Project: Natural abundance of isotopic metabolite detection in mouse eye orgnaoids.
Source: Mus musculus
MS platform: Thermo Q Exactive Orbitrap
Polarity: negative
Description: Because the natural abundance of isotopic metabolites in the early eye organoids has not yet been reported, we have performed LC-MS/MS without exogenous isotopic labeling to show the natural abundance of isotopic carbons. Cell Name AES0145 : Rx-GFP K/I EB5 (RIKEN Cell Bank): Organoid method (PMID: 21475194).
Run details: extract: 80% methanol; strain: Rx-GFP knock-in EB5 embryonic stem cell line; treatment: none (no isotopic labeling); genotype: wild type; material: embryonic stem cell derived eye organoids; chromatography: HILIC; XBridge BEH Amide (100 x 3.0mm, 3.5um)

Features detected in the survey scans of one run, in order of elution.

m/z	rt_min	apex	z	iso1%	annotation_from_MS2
539.504	3.12	1.1e6	-	-
239.202	3.12	1.0e6	1	13
232.171	3.12	9.3e5	-	-
267.233	3.12	8.8e5	-	-
157.123	3.12	8.5e5	-	-
255.233	3.15	1.6e8	1	18
171.103	3.15	1.7e6	-	-
226.978	3.15	1.6e6	-	-
187.098	3.15	9.1e5	-	-
351.221	3.15	7.9e5	-	-
112.986	3.18	1.0e8	1	2
248.960	3.18	1.3e7	1	4
68.996	3.18	8.4e6	-	-
473.218	3.18	6.4e6	1	33
112.052	3.18	5.9e6	-	-
241.217	3.18	4.4e6	1	17
253.217	3.18	3.6e6	1	16
641.408	3.18	2.3e6	1	36
337.236	3.18	1.9e6	1	13
152.978	3.18	1.7e6	-	-
264.934	3.18	1.7e6	-	-
669.439	3.18	1.3e6	1	50
154.974	3.18	1.2e6	-	-
194.989	3.18	1.1e6	-	-
334.902	3.18	1.1e6	1	12
384.935	3.18	1.0e6	-	-
255.244	3.18	9.7e5	-	-
362.941	3.18	9.1e5	-	-
332.905	3.18	7.8e5	1	14
445.187	3.20	2.4e7	1	25
130.087	3.20	1.6e7	-	-
160.957	3.20	2.7e6	1	6
277.144	3.20	2.3e6	1	18
134.047	3.20	1.5e6	-	-	C5H4N5-
499.172	3.20	1.2e6	1	25
421.143	3.20	8.7e5	1	17
303.055	3.20	8.6e5	-	-
225.008	3.20	8.4e5	-	-
126.905	3.23	4.0e7	-	-
92.035	3.23	9.9e6	-	-
